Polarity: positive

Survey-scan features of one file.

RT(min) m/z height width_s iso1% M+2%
17.06 431.329 5.1e1 11 - -
17.06 567.542 1.4e2 8 - -
17.06 539.513 1.4e2 9 - -
17.06 481.431 1.1e2 4 - -
17.06 627.513 1.1e2 3 - -
17.06 503.414 1.1e2 7 - -
17.06 692.662 1.1e2 4 - -
17.06 690.662 9.8e1 7 - -
17.06 502.416 9.7e1 4 - -
17.06 423.347 9.3e1 13 - -
17.06 474.384 7.4e1 5 - -
17.06 511.384 7.0e1 5 - -
17.06 417.308 7.0e1 7 - -
17.06 667.540 6.9e1 5 - -
17.06 500.398 6.5e1 12 - -
17.06 291.251 5.6e1 14 - -
17.06 611.178 5.5e1 6 - -
17.06 513.511 5.1e1 15 - -
17.07 584.483 1.3e2 7 - -
17.07 702.526 1.3e2 11 - -
17.07 678.657 1.2e2 5 - -
17.07 379.299 1.2e2 20 - -
17.07 527.418 1.2e2 5 - -
17.07 645.576 1.1e2 5 - -
17.07 381.315 7.5e1 23 - -
17.07 611.164 5.7e1 5 - -
17.07 734.717 5.2e1 7 - -
17.07 772.221 4.2e1 3 - -
17.07 470.350 3.9e1 3 - -
17.08 559.467 1.4e2 12 - -
17.08 583.472 9.2e1 10 - -
17.08 394.330 8.9e1 8 - -
17.08 661.618 8.2e1 7 - -
17.08 788.594 7.8e1 21 - -
17.08 672.504 7.7e1 7 - -
17.08 718.682 7.2e1 3 - -
17.08 456.432 6.1e1 3 - -
17.08 805.595 4.6e1 4 - -
17.09 647.598 1.2e2 4 - -
17.09 470.453 8.8e1 27 - -
17.09 661.485 7.2e1 3 - -
17.09 689.510 7.2e1 4 - -
17.09 541.540 7.0e1 12 - -
17.09 412.368 6.2e1 3 - -
17.09 402.292 5.6e1 3 - -
17.09 413.270 5.0e1 5 - -
17.10 654.586 1.4e2 4 - -
17.10 455.391 1.3e2 7 - -
17.10 491.410 1.2e2 11 - -
17.10 539.522 1.1e2 8 - -
17.10 746.550 1.1e2 32 - -
17.10 449.372 1.1e2 20 - -
17.10 740.628 9.0e1 15 - -
17.10 540.436 8.7e1 3 - -
17.10 666.562 8.0e1 8 - -
17.10 392.288 7.3e1 6 - -
17.10 369.316 6.4e1 14 - -
17.11 459.337 1.3e2 6 - -
17.11 531.445 1.3e2 5 - -
17.11 686.631 1.1e2 7 - -
17.11 467.412 1.0e2 5 - -
17.11 393.309 1.0e2 17 - -
17.11 688.653 9.9e1 5 - -
17.11 453.404 9.8e1 17 - -
17.11 411.349 9.6e1 11 - -
17.11 489.408 9.3e1 6 - -
17.11 425.367 8.9e1 6 - -
17.11 395.332 7.9e1 10 - -
17.11 426.393 7.5e1 12 - -
17.11 716.677 7.1e1 5 - -
17.11 768.663 6.9e1 3 - -
17.11 639.636 6.5e1 3 - -
17.11 457.339 6.4e1 3 - -
17.11 499.493 5.1e1 15 - -
17.11 667.677 4.2e1 4 - -
17.11 182.190 3.6e1 16 - -
17.12 493.429 1.3e2 10 - -
17.12 509.464 1.3e2 38 - -
17.12 545.458 1.2e2 34 - -
17.12 516.433 1.2e2 7 - -
17.12 511.479 1.2e2 14 - -
17.12 712.605 1.1e2 13 - -
17.12 443.327 1.0e2 43 - -
17.12 489.402 1.0e2 5 - -
17.12 423.342 9.9e1 3 - -
17.12 616.447 9.3e1 22 - -
17.12 484.478 9.0e1 27 - -
17.12 702.658 9.0e1 18 - -
17.12 583.465 8.3e1 7 - -
17.12 689.641 8.0e1 4 - -
17.12 659.606 7.4e1 5 - -
17.12 539.420 6.3e1 8 - -
17.12 406.334 5.8e1 4 - -
17.12 694.691 5.8e1 7 - -
17.12 487.372 1.3e2 12 - -
17.12 672.618 1.2e2 6 - -
17.12 453.398 1.1e2 5 - -
17.12 728.575 9.7e1 7 - -
17.12 663.451 8.5e1 4 - -
17.12 417.301 8.0e1 4 - -
17.12 383.326 7.2e1 6 - -
17.12 336.285 4.7e1 3 - -
17.12 619.415 4.7e1 4 - -
17.13 335.273 1.3e2 36 - -
17.13 502.410 1.1e2 3 - -
17.13 513.409 1.0e2 4 - -
17.13 486.379 9.3e1 6 - -
17.13 448.373 8.7e1 29 - -
17.13 421.335 7.5e1 8 - -
17.13 598.612 7.1e1 15 - -
17.13 660.477 6.6e1 16 - -
17.13 705.677 5.6e1 5 - -
17.13 377.300 4.8e1 4 - -
17.14 633.580 1.3e2 10 - -
17.14 690.653 1.3e2 12 - -
17.14 658.607 1.2e2 6 - -
17.14 366.313 1.2e2 40 - -
17.14 627.528 1.0e2 7 - -
17.14 462.388 9.9e1 23 - -
17.14 380.320 9.3e1 45 - -
17.14 411.343 7.6e1 3 - -
17.14 678.563 7.0e1 6 - -
17.14 555.557 7.0e1 5 - -
17.15 543.439 1.4e2 25 - -
17.15 461.369 1.2e2 19 - -
17.15 497.465 1.1e2 8 - -
17.15 655.557 1.0e2 6 - -
17.15 663.629 9.8e1 15 - -
17.15 447.358 8.5e1 5 - -
17.15 714.658 7.6e1 8 - -
17.15 720.702 5.4e1 5 - -
17.16 521.461 1.4e2 6 - -
17.16 559.478 1.3e2 5 - -
17.16 699.574 1.2e2 7 - -
17.16 631.573 1.1e2 14 - -
17.16 437.371 1.1e2 21 - -
17.16 641.530 9.3e1 3 - -
17.16 501.390 9.2e1 4 - -
17.16 744.560 8.7e1 10 - -
17.16 661.612 8.1e1 3 - -
17.16 514.517 6.8e1 9 - -
17.16 611.173 5.5e1 7 - -
17.16 349.285 5.3e1 8 - -
17.16 472.372 5.2e1 16 - -
17.16 355.286 4.7e1 5 - -
17.16 701.656 4.3e1 4 - -
17.17 657.549 1.4e2 16 - -
17.17 561.493 1.4e2 20 - -
17.17 533.462 1.4e2 41 - -
17.17 447.351 1.0e2 52 - -
17.17 395.327 9.0e1 6 - -
17.17 726.632 8.9e1 5 - -
17.17 371.280 8.0e1 5 - -
17.17 575.406 6.9e1 3 - -
17.17 369.310 6.1e1 16 - -
17.17 557.443 1.3e2 5 - -
17.17 477.403 1.2e2 22 - -
17.17 649.615 1.1e2 10 - -
17.17 499.387 1.1e2 23 - -
17.17 449.374 1.1e2 5 - -
17.17 675.624 9.5e1 9 - -
17.17 420.326 9.4e1 6 - -
17.17 706.689 8.3e1 15 - -
17.17 724.630 7.2e1 13 - -
17.17 733.519 6.3e1 8 - -
17.17 406.329 6.3e1 12 - -
17.17 514.523 5.3e1 11 - -
17.18 544.465 1.3e2 13 - -
17.18 481.429 1.2e2 4 - -
17.18 439.380 1.0e2 4 - -
17.18 483.442 1.0e2 7 - -
17.18 498.490 1.0e2 14 - -
17.18 500.404 7.9e1 18 - -
17.18 425.373 6.9e1 4 - -
17.18 665.425 5.9e1 3 - -
17.18 653.648 5.7e1 4 - -
17.18 691.669 5.1e1 6 - -
17.19 517.420 1.3e2 8 - -
17.19 505.434 1.2e2 5 - -
17.19 488.401 1.0e2 36 - -
17.19 217.102 8.0e1 14 - -
17.19 745.570 5.8e1 7 - -
17.19 525.388 5.6e1 3 - -
17.19 741.603 5.6e1 5 - -
17.19 392.299 5.6e1 11 - -
17.19 542.551 5.1e1 12 - -
17.20 747.519 1.3e2 5 - -
17.20 450.391 1.2e2 9 - -
17.20 685.419 1.2e2 5 - -
17.20 587.502 1.2e2 4 - -
17.20 599.507 1.1e2 3 - -
17.20 678.660 1.0e2 5 - -
17.20 704.672 1.0e2 6 - -
17.20 641.543 9.1e1 3 - -
17.20 652.553 8.2e1 6 - -
17.20 381.319 6.6e1 5 - -
17.20 382.330 5.6e1 14 - -
17.20 368.309 5.6e1 10 - -
17.20 432.353 4.5e1 6 - -
17.20 719.694 4.4e1 4 - -
